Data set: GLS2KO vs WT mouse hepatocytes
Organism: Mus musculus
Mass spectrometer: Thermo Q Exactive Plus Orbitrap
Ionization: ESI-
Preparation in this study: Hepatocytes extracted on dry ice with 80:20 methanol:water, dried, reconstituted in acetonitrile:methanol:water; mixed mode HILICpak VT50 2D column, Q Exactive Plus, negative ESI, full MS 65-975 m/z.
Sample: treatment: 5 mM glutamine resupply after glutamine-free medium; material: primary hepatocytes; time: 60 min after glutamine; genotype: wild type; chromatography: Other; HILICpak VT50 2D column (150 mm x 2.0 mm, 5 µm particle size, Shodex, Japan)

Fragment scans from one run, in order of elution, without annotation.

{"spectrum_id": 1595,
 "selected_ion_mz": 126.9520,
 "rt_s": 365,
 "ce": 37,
 "mz": [126.906],
 "I": [1000]}

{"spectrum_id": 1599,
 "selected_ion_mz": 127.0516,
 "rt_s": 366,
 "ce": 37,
 "mz": [126.905, 127.051],
 "I": [1000, 5]}

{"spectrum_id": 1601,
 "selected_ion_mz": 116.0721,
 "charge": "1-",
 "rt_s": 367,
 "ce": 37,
 "mz": [55.304, 116.072],
 "I": [161, 1000]}

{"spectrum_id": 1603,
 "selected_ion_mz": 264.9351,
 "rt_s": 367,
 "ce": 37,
 "mz": [72.919, 83.066, 98.949, 112.986, 126.905, 150.198],
 "I": [77, 56, 806, 1000, 607, 45]}

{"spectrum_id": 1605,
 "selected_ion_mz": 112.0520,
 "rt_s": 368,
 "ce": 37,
 "mz": [50.366, 53.694, 60.543, 63.436, 63.592, 112.052],
 "I": [77, 87, 85, 75, 80, 1000]}

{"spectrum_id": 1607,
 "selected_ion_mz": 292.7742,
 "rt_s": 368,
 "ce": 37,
 "mz": [126.905, 292.774],
 "I": [1000, 366]}

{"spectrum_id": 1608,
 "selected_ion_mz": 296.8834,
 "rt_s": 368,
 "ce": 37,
 "mz": [62.153, 82.802, 118.459, 128.960, 142.555, 231.841, 267.805],
 "I": [93, 89, 92, 1000, 88, 89, 104]}

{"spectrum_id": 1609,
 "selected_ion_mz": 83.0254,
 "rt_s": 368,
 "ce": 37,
 "mz": [83.025],
 "I": [1000]}

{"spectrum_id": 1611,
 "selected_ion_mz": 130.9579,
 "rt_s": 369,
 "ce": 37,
 "mz": [51.750, 68.565, 70.362, 71.440, 71.444, 73.703],
 "I": [201, 189, 216, 1000, 215, 198]}

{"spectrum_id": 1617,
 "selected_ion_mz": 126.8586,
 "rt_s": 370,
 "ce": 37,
 "mz": [126.906, 127.049],
 "I": [1000, 9]}

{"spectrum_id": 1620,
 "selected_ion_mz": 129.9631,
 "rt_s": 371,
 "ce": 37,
 "mz": [50.468, 71.454, 97.197, 118.072],
 "I": [184, 1000, 184, 197]}

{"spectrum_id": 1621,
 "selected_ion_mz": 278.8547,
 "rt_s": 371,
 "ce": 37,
 "mz": [54.909, 75.009, 95.893, 100.881, 142.997, 211.022],
 "I": [482, 1000, 479, 473, 786, 509]}

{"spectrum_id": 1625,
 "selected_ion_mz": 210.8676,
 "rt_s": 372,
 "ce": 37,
 "mz": [62.526, 76.441, 90.252, 107.293],
 "I": [789, 1000, 796, 869]}

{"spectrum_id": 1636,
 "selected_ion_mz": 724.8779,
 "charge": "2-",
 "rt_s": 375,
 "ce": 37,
 "mz": [112.986, 180.974, 248.961, 316.949, 384.937, 452.926],
 "I": [1000, 171, 521, 337, 100, 24]}

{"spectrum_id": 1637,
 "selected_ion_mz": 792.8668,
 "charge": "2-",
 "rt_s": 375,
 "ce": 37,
 "mz": [112.986, 180.974, 248.961, 316.949, 384.937, 452.924],
 "I": [1000, 152, 528, 366, 183, 77]}

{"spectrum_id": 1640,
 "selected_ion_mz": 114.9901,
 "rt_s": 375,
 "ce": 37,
 "mz": [50.387, 66.357, 71.663, 74.112, 97.389, 98.094, 107.813],
 "I": [225, 271, 1000, 307, 312, 228, 277]}

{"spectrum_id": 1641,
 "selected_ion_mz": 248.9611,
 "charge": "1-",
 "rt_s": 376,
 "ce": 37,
 "mz": [54.526, 62.791, 69.926, 77.856, 112.986, 113.989, 114.318],
 "I": [26, 25, 25, 25, 1000, 909, 27]}

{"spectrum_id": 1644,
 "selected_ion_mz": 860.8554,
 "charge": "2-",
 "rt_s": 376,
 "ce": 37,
 "mz": [112.986, 180.974, 248.961, 316.949, 384.937, 452.924, 520.911],
 "I": [1000, 155, 482, 444, 180, 97, 41]}

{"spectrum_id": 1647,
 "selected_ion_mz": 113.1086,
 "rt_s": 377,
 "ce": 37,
 "mz": [70.686, 72.694, 77.227, 77.260, 84.991, 93.127],
 "I": [528, 745, 440, 595, 1000, 498]}

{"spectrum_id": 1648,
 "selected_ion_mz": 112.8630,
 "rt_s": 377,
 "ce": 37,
 "mz": [70.748, 84.991, 93.195, 93.976],
 "I": [1000, 829, 130, 146]}

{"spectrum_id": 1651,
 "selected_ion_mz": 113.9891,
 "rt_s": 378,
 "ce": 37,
 "mz": [55.475, 55.541, 56.599, 57.499, 70.949, 74.395],
 "I": [122, 114, 118, 131, 1000, 112]}

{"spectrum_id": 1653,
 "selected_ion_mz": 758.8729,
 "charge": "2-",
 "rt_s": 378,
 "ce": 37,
 "mz": [112.986, 180.974, 248.961, 316.950, 384.936, 452.923],
 "I": [1000, 121, 384, 224, 89, 36]}

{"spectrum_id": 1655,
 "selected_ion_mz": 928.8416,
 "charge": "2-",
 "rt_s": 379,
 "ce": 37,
 "mz": [112.986, 180.974, 248.961, 316.950, 384.937, 452.925, 520.913],
 "I": [1000, 121, 465, 342, 211, 84, 39]}

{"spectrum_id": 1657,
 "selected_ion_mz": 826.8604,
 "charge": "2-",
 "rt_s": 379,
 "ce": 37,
 "mz": [112.986, 180.974, 248.961, 316.949, 384.937, 452.925],
 "I": [1000, 157, 360, 234, 83, 41]}

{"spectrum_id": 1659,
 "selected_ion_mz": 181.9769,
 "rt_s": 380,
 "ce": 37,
 "mz": [79.028, 93.102, 112.986, 113.989],
 "I": [76, 68, 498, 1000]}

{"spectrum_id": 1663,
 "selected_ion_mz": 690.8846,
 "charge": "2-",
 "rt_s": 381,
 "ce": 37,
 "mz": [54.800, 71.655, 88.746, 96.078, 112.986, 180.974, 192.133, 196.223, 222.344, 248.962, 250.010, 253.963, 255.172, 316.949, 384.935, 653.888, 705.533, 732.337, 997.538, 1301.864],
 "I": [27, 105, 21, 23, 1000, 159, 22, 23, 23, 366, 23, 20, 22, 218, 100, 29, 29, 27, 26, 27]}

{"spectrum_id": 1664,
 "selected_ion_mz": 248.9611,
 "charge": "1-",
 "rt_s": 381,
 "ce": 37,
 "mz": [83.104, 112.986, 114.990, 201.069, 234.281],
 "I": [68, 792, 1000, 63, 78]}

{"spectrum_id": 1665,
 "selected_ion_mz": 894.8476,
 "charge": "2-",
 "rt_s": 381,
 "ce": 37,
 "mz": [112.986, 180.974, 248.961, 316.949, 384.936, 452.925],
 "I": [1000, 104, 282, 172, 65, 44]}

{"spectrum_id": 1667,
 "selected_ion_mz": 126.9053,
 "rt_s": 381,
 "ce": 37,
 "mz": [126.905, 127.049],
 "I": [1000, 6]}

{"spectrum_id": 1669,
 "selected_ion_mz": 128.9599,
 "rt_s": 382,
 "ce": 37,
 "mz": [71.426, 74.425, 94.450, 102.253, 110.968, 111.780],
 "I": [706, 832, 685, 863, 680, 1000]}

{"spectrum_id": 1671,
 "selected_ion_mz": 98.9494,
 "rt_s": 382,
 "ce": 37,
 "mz": [71.767, 71.771, 82.954, 98.949],
 "I": [25, 15, 53, 1000]}

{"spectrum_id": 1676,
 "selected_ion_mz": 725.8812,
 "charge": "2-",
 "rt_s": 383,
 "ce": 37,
 "mz": [97.382, 112.986, 113.990, 180.974, 181.977, 189.023, 248.961, 249.965, 316.949, 317.952, 384.936, 385.939],
 "I": [27, 1000, 118, 142, 32, 21, 285, 116, 152, 132, 58, 22]}

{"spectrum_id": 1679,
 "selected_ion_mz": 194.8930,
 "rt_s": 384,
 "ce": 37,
 "mz": [71.298, 126.905, 194.893],
 "I": [43, 1000, 36]}

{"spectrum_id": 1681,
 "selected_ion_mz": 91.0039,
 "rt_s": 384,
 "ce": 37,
 "mz": [68.550, 83.977],
 "I": [779, 1000]}

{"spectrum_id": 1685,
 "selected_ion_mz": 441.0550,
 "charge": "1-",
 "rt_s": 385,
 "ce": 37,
 "mz": [79.958, 106.981, 112.986, 237.092, 305.080],
 "I": [161, 28, 48, 1000, 207]}

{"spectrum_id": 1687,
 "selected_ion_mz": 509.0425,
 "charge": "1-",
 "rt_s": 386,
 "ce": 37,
 "mz": [79.958, 112.986, 237.092, 305.080],
 "I": [96, 203, 1000, 463]}

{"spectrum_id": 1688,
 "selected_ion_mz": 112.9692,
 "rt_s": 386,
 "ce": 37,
 "mz": [53.154, 55.393, 71.763, 84.991, 105.644],
 "I": [203, 184, 1000, 374, 201]}

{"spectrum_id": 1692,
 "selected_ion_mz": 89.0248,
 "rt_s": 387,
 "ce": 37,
 "mz": [67.082, 70.515, 73.835, 85.192, 89.025],
 "I": [106, 923, 89, 112, 1000]}

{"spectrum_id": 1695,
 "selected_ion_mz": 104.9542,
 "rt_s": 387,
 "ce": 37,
 "mz": [63.315, 63.846, 64.155, 71.291, 76.959, 104.954],
 "I": [175, 154, 140, 910, 1000, 206]}

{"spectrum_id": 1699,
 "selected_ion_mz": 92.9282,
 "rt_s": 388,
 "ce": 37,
 "mz": [92.928],
 "I": [1000]}

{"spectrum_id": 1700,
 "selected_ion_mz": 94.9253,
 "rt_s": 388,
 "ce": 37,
 "mz": [73.008, 94.925],
 "I": [7, 1000]}

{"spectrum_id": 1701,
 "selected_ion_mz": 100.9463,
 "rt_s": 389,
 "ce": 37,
 "mz": [84.951, 100.946],
 "I": [44, 1000]}

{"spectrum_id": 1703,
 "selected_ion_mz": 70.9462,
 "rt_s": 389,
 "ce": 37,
 "mz": [57.501, 70.946],
 "I": [50, 1000]}

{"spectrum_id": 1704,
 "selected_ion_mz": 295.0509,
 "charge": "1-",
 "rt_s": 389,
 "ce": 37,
 "mz": [79.958, 237.092, 295.051],
 "I": [167, 1000, 205]}

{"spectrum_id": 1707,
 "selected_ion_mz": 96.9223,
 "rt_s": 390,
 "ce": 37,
 "mz": [82.084, 96.922],
 "I": [7, 1000]}

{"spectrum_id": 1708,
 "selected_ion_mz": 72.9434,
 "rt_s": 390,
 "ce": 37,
 "mz": [50.656, 50.800, 56.623, 72.943],
 "I": [45, 43, 47, 1000]}

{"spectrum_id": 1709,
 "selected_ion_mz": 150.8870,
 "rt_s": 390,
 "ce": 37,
 "mz": [92.928],
 "I": [1000]}

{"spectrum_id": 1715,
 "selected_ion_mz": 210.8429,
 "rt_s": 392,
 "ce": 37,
 "mz": [92.928, 94.925],
 "I": [999, 1000]}

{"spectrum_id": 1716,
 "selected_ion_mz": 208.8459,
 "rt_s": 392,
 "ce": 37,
 "mz": [92.928],
 "I": [1000]}

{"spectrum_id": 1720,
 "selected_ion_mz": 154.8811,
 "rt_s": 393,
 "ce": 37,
 "mz": [71.178, 94.925, 96.922],
 "I": [25, 1000, 531]}

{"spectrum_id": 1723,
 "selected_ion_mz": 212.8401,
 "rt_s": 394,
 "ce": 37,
 "mz": [92.928, 94.925, 96.922],
 "I": [258, 1000, 259]}
